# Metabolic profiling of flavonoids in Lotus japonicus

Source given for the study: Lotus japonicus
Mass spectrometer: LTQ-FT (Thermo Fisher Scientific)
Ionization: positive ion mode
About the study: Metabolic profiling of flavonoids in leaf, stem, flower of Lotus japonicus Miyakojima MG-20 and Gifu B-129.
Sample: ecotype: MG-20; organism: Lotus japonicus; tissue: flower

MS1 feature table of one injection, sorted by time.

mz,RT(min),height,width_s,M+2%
617.1483,41.35,1.6e4,15,-
612.1928,41.35,1.3e4,10,-
644.3126,41.35,1.1e4,10,-
922.4231,41.35,8.3e3,15,-
459.5994,41.35,7.4e3,14,-
203.0928,41.35,6.1e3,140,-
570.3122,41.39,3.1e4,12,-
575.2680,41.39,2.1e4,15,-
553.2859,41.39,2.1e4,17,-
1057.3811,41.39,1.8e4,12,-
405.4590,41.39,1.4e4,101,-
487.0642,41.39,7.7e3,17,-
1123.5135,41.43,1.4e4,37,-
665.2823,41.47,1.3e4,14,-
367.5643,41.47,4.1e3,74,-
465.1031,41.52,1.4e4,178,-
305.1424,41.52,1.1e4,187,-
563.3438,41.52,8.8e3,36,-
551.8447,41.52,5.3e3,38,-
563.3521,41.52,4.2e3,19,-
272.1913,41.56,1.5e4,21,-
1020.4341,41.56,1.3e4,36,-
343.1756,41.56,1.0e4,13,-
667.2826,41.56,9.0e3,13,-
382.0296,41.56,7.8e3,23,-
1146.5104,41.56,7.5e3,20,-
971.3188,41.60,1.6e4,13,-
260.1128,41.60,1.5e4,17,-
963.3931,41.60,1.3e4,21,-
552.3550,41.60,9.6e3,69,-
375.2263,41.60,7.0e3,60,-
375.2346,41.60,6.4e3,98,-
1102.6301,41.60,4.9e3,31,-
569.8166,41.60,3.8e3,22,-
723.3418,41.66,1.9e4,30,-
718.3866,41.66,1.6e4,11,-
980.4188,41.66,1.3e4,14,-
1139.6088,41.66,1.3e4,71,-
539.3070,41.66,1.2e4,26,-
405.2084,41.73,1.8e4,47,-
229.1416,41.73,5.4e3,49,-
252.2169,41.73,5.3e3,28,-
270.1418,41.73,4.9e3,17,-
235.1804,41.79,4.1e4,41,-
540.6129,41.79,2.0e4,81,-
803.3565,41.79,1.4e4,15,-
203.0952,41.79,7.3e3,78,-
379.0342,41.79,4.0e3,37,-
304.6419,41.85,2.4e4,45,-
821.4067,41.85,1.2e4,59,-
569.8273,41.85,9.4e3,74,-
825.3376,41.85,6.5e3,15,-
701.3600,41.91,2.9e4,26,-
1146.7553,41.91,1.6e4,54,-
378.0306,41.98,2.8e4,111,-
260.1128,41.98,1.5e4,47,-
1119.6835,41.98,8.6e3,69,-
899.3321,41.98,6.6e3,19,-
270.1378,41.98,4.1e3,37,-
943.5280,42.04,3.4e4,19,-
634.1865,42.04,3.1e4,15,-
1014.4704,42.04,2.9e4,45,-
629.2309,42.04,2.2e4,15,-
1140.6117,42.04,1.0e4,47,-
676.8190,42.04,8.4e3,15,-
551.3360,42.04,6.6e3,49,-
1123.6065,42.10,2.4e4,51,-
570.8278,42.10,1.6e4,55,-
768.3296,42.10,1.0e4,15,-
375.2263,42.10,9.1e3,51,-
612.1912,42.10,8.8e3,19,-
224.1856,42.10,7.7e3,41,-
235.1804,42.16,3.5e4,22,-
229.1409,42.16,8.9e3,26,-
378.0266,42.16,6.1e3,49,-
367.5684,42.16,5.2e3,26,-
376.0325,42.22,2.2e4,22,-
294.2640,42.22,2.2e4,153,-
570.2396,42.29,2.4e4,12,-
209.5487,42.34,3.7e4,17,-
1027.3721,42.34,1.9e4,16,-
272.1913,42.34,1.4e4,48,-
874.3079,42.34,9.6e3,16,-
429.5808,42.34,6.3e3,11,-
209.5484,42.38,2.9e4,17,-
770.3447,42.38,2.0e4,16,-
429.5856,42.38,1.7e4,13,-
280.9245,42.38,5.0e3,30,-
1169.4674,42.42,1.3e4,36,-
203.0954,42.42,6.8e3,85,-
367.5714,42.42,5.1e3,18,-
633.2733,42.46,1.6e4,15,-
818.9144,42.46,1.2e4,39,-
235.1805,42.50,3.8e4,10,-
224.1856,42.50,8.9e3,29,-
810.3764,42.50,7.3e3,26,-
559.3699,42.50,6.2e3,15,-
609.2588,42.55,7.7e3,54,-
1124.4942,42.55,6.9e3,16,-
308.0004,42.55,6.4e3,28,-
